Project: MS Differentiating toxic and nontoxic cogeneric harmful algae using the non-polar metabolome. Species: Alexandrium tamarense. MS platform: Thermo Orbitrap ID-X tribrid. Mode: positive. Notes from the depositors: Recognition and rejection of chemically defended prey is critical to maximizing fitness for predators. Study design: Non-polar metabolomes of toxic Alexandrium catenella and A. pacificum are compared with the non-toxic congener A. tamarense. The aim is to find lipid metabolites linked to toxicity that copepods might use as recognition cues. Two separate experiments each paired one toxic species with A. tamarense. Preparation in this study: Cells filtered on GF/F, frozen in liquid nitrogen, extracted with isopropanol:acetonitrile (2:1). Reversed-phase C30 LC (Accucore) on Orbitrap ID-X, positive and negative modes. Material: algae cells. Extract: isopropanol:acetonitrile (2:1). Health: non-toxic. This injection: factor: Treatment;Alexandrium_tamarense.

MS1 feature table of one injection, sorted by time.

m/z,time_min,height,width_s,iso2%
436.400,1.76,4.2e5,3,-
384.311,1.76,4.0e5,5,-
575.284,1.76,3.2e5,3,-
752.473,1.76,3.0e5,4,-
308.280,1.77,2.1e6,3,-
313.235,1.77,8.7e5,3,-
378.358,1.77,3.9e5,3,-
520.384,1.77,3.9e5,3,-
473.345,1.77,3.7e5,3,-
512.416,1.78,1.4e6,4,-
592.373,1.78,1.0e6,3,-
619.310,1.78,5.3e5,4,-
636.399,1.79,1.1e6,3,-
556.442,1.79,9.0e5,4,-
663.336,1.79,5.1e5,4,-
692.416,1.80,2.2e6,8,10
664.384,1.80,1.3e6,11,10
680.425,1.80,1.0e6,3,-
482.332,1.80,7.5e5,3,-
724.451,1.80,6.6e5,3,-
669.340,1.80,4.4e5,7,12
303.253,1.80,4.2e5,3,-
741.478,1.80,3.3e5,3,-
707.362,1.80,3.2e5,3,61
785.504,1.80,3.2e5,3,-
768.478,1.80,3.2e5,3,-
906.672,1.80,3.1e5,4,-
476.358,1.81,1.2e6,3,-
708.411,1.81,8.2e5,6,-
487.288,1.81,4.5e5,3,-
641.420,1.81,3.1e5,6,-
414.183,1.81,3.0e5,3,-
568.387,1.82,3.9e5,3,-
590.400,1.82,3.1e5,3,-
612.411,1.82,2.0e6,3,8
544.363,1.82,1.7e6,3,20
524.361,1.82,3.8e5,3,-
986.662,1.83,4.9e5,4,15
746.526,1.83,4.1e5,3,-
564.390,1.84,7.8e5,3,-
326.378,1.84,6.8e5,3,-
702.500,1.84,6.3e5,3,-
942.636,1.84,6.0e5,4,14
502.348,1.84,3.7e5,4,-
480.335,1.84,3.5e5,3,-
520.384,1.85,2.0e6,3,4
614.447,1.85,1.9e6,3,5
448.291,1.85,1.7e6,3,-
679.276,1.85,1.2e6,3,9
658.474,1.85,1.1e6,3,8
403.233,1.85,6.6e5,3,-
490.338,1.85,3.9e5,3,-
284.331,1.86,2.5e6,3,3
898.610,1.86,9.0e5,4,17
343.332,1.86,5.0e5,4,-
425.215,1.86,4.5e5,3,-
570.421,1.87,2.3e6,3,5
810.557,1.87,1.6e6,4,12
854.584,1.87,1.1e6,4,17
526.395,1.88,2.7e6,3,-
766.531,1.88,1.8e6,4,11
341.353,1.88,8.3e5,3,-
711.372,1.88,3.6e5,3,-
512.356,1.89,8.7e5,3,-
307.227,1.89,6.0e5,3,-
683.423,1.89,5.2e5,3,-
644.494,1.89,4.0e5,5,-
964.714,1.89,3.1e5,4,-
712.442,1.90,2.3e6,4,8
722.505,1.90,2.2e6,3,9
482.369,1.90,1.5e6,3,-
701.246,1.90,1.1e6,3,-
438.342,1.90,9.8e5,5,-
395.277,1.90,3.9e5,5,-
466.374,1.90,3.7e5,3,-
663.170,1.90,3.5e5,3,-
443.298,1.90,3.2e5,2,-
678.479,1.91,2.7e6,3,7
634.452,1.91,2.4e6,3,6
582.364,1.91,8.4e5,3,-
512.416,1.91,6.8e5,8,-
418.353,1.91,5.5e5,5,-
399.272,1.91,4.5e5,3,-
626.426,1.91,3.7e5,3,-
422.348,1.91,3.5e5,7,-
365.247,1.92,1.1e6,3,-
474.358,1.92,6.5e5,3,-
1265.373,1.92,4.6e5,3,39
428.337,1.92,4.4e5,4,-
542.426,1.92,4.0e5,3,-
908.500,1.92,3.2e5,3,-
590.426,1.93,2.1e6,3,5
804.568,1.93,3.2e5,3,-
498.400,1.93,3.2e5,3,-
604.406,1.93,3.1e5,4,-
546.400,1.94,1.9e6,4,6
625.193,1.94,1.4e6,4,15
1249.379,1.94,9.9e5,3,55
730.441,1.94,9.8e5,3,-
642.220,1.94,8.1e5,4,10
